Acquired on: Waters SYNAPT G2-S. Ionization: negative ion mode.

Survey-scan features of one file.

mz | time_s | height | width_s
435.222 | 411 | 1.4e5 | 16
481.205 | 411 | 3.3e4 | 16
405.211 | 411 | 7.6e3 | 21
515.283 | 411 | 5.5e3 | 16
557.184 | 411 | 3.9e3 | 12
211.134 | 411 | 3.9e3 | 21
415.231 | 411 | 3.7e3 | 21
391.232 | 411 | 3.4e3 | 17
613.356 | 416 | 2.4e5 | 13
427.195 | 416 | 5.8e4 | 21
565.299 | 416 | 5.7e4 | 21
509.273 | 416 | 3.8e4 | 17
429.210 | 416 | 2.2e4 | 29
227.129 | 416 | 2.1e4 | 21
297.181 | 416 | 1.0e4 | 24
419.190 | 416 | 8.2e3 | 17
488.190 | 416 | 5.7e3 | 33
497.200 | 416 | 4.4e3 | 16
330.136 | 416 | 4.0e3 | 21
280.621 | 416 | 3.5e3 | 33
331.175 | 419 | 1.7e5 | 17
624.335 | 419 | 1.5e5 | 21
543.206 | 419 | 1.4e5 | 29
567.314 | 419 | 9.9e4 | 17
511.216 | 419 | 5.4e4 | 13
429.175 | 419 | 4.5e4 | 17
463.232 | 419 | 3.5e4 | 25
367.138 | 419 | 3.4e4 | 13
473.240 | 419 | 2.1e4 | 17
446.289 | 419 | 1.6e4 | 29
641.351 | 419 | 1.4e4 | 26
251.128 | 419 | 1.1e4 | 24
467.210 | 419 | 8.5e3 | 29
431.226 | 419 | 5.6e3 | 25
239.129 | 419 | 4.1e3 | 38
451.157 | 419 | 3.6e3 | 41
401.216 | 419 | 3.5e3 | 24
528.261 | 424 | 1.2e5 | 13
511.288 | 424 | 7.1e4 | 17
439.195 | 424 | 5.7e3 | 50
402.194 | 424 | 4.0e3 | 21
627.372 | 428 | 1.8e5 | 13
461.237 | 428 | 1.4e5 | 13
417.211 | 428 | 5.7e4 | 21
345.154 | 428 | 4.7e4 | 13
487.253 | 428 | 4.6e4 | 17
367.157 | 428 | 2.4e4 | 25
448.305 | 428 | 1.6e4 | 13
443.227 | 428 | 9.6e3 | 33
483.220 | 428 | 9.6e3 | 17
509.236 | 428 | 8.9e3 | 21
238.077 | 428 | 8.2e3 | 34
169.123 | 428 | 7.6e3 | 21
229.144 | 428 | 6.8e3 | 17
353.232 | 428 | 4.2e3 | 25
341.196 | 428 | 3.4e3 | 17
465.248 | 433 | 9.8e5 | 16
413.216 | 433 | 4.9e4 | 16
455.227 | 433 | 4.4e4 | 16
405.263 | 433 | 2.3e4 | 17
485.236 | 433 | 3.9e3 | 67
273.110 | 433 | 3.6e3 | 21
378.100 | 436 | 1.6e5 | 17
509.274 | 436 | 1.4e5 | 24
298.144 | 436 | 2.8e4 | 16
607.346 | 436 | 2.2e4 | 17
245.066 | 436 | 7.6e3 | 29
301.164 | 436 | 6.3e3 | 21
539.284 | 436 | 3.3e3 | 41
381.155 | 440 | 3.7e6 | 16
763.315 | 440 | 1.3e6 | 12
369.173 | 440 | 6.7e5 | 16
175.025 | 440 | 4.8e5 | 16
785.296 | 440 | 3.6e5 | 12
113.025 | 440 | 3.2e5 | 16
193.035 | 440 | 1.4e5 | 12
481.079 | 440 | 9.8e4 | 16
205.123 | 440 | 6.0e4 | 12
449.141 | 440 | 3.2e4 | 20
131.035 | 440 | 2.2e4 | 16
133.014 | 440 | 1.6e4 | 21
161.134 | 440 | 1.6e4 | 12
157.014 | 440 | 1.0e4 | 16
103.004 | 440 | 8.4e3 | 16
101.025 | 440 | 4.3e3 | 17
567.315 | 445 | 7.4e4 | 20
463.253 | 445 | 1.8e4 | 16
183.139 | 445 | 7.9e3 | 20
499.288 | 445 | 7.8e3 | 17
467.264 | 445 | 6.0e3 | 17
489.268 | 448 | 3.4e5 | 17
419.227 | 448 | 5.0e4 | 17
511.252 | 448 | 4.6e4 | 13
224.061 | 448 | 1.9e4 | 41
427.215 | 448 | 1.8e4 | 17
611.377 | 448 | 1.1e4 | 17
359.170 | 448 | 5.1e3 | 17
315.180 | 448 | 3.9e3 | 20
445.243 | 453 | 1.9e4 | 17
441.210 | 453 | 9.2e3 | 17
471.258 | 453 | 8.7e3 | 29
243.160 | 453 | 7.8e3 | 12
493.279 | 453 | 7.1e3 | 17
453.211 | 453 | 6.0e3 | 17
467.225 | 453 | 4.2e3 | 25
269.176 | 453 | 3.3e3 | 17
293.176 | 453 | 3.2e3 | 22
395.206 | 457 | 1.3e5 | 17
463.193 | 457 | 1.1e4 | 17
411.200 | 457 | 7.2e3 | 20
227.128 | 457 | 4.0e3 | 13
512.267 | 461 | 1.7e4 | 15
361.222 | 461 | 5.5e3 | 15
381.227 | 461 | 5.4e3 | 25
397.221 | 465 | 3.7e4 | 28
491.282 | 465 | 2.4e4 | 32
447.259 | 465 | 7.2e3 | 17
425.199 | 465 | 6.8e3 | 20
421.225 | 465 | 6.3e3 | 24
409.185 | 465 | 3.3e3 | 12
473.273 | 468 | 3.7e3 | 20
591.352 | 473 | 8.4e3 | 15
288.619 | 477 | 6.9e3 | 48
465.208 | 477 | 3.8e3 | 28
411.201 | 481 | 1.4e4 | 16
279.614 | 481 | 7.0e3 | 36
325.184 | 493 | 1.4e4 | 33
293.178 | 493 | 8.4e3 | 23
447.237 | 501 | 5.5e3 | 20
449.253 | 509 | 9.2e3 | 16
299.259 | 552 | 1.8e4 | 12
311.201 | 561 | 1.3e4 | 23
116.929 | 577 | 1.5e4 | 81
327.125 | 581 | 1.3e4 | 20
341.141 | 597 | 6.7e3 | 20
339.199 | 605 | 4.7e3 | 64
355.157 | 614 | 1.3e5 | 13
100.934 | 617 | 5.6e3 | 179
383.188 | 650 | 6.7e3 | 13
265.148 | 661 | 1.6e4 | 28
297.152 | 673 | 5.9e3 | 43
311.168 | 798 | 3.3e4 | 24
484.869 | 798 | 4.5e3 | 20
112.986 | 801 | 3.3e4 | 20
180.973 | 801 | 1.2e4 | 20
772.791 | 801 | 4.4e3 | 12
264.934 | 801 | 4.1e3 | 48
636.817 | 801 | 3.4e3 | 15
704.804 | 801 | 3.4e3 | 15
116.929 | 813 | 3.4e4 | 12
117.929 | 813 | 3.7e3 | 12
145.931 | 833 | 9.1e3 | 48
352.853 | 833 | 4.1e3 | 33
101.941 | 833 | 3.4e3 | 43
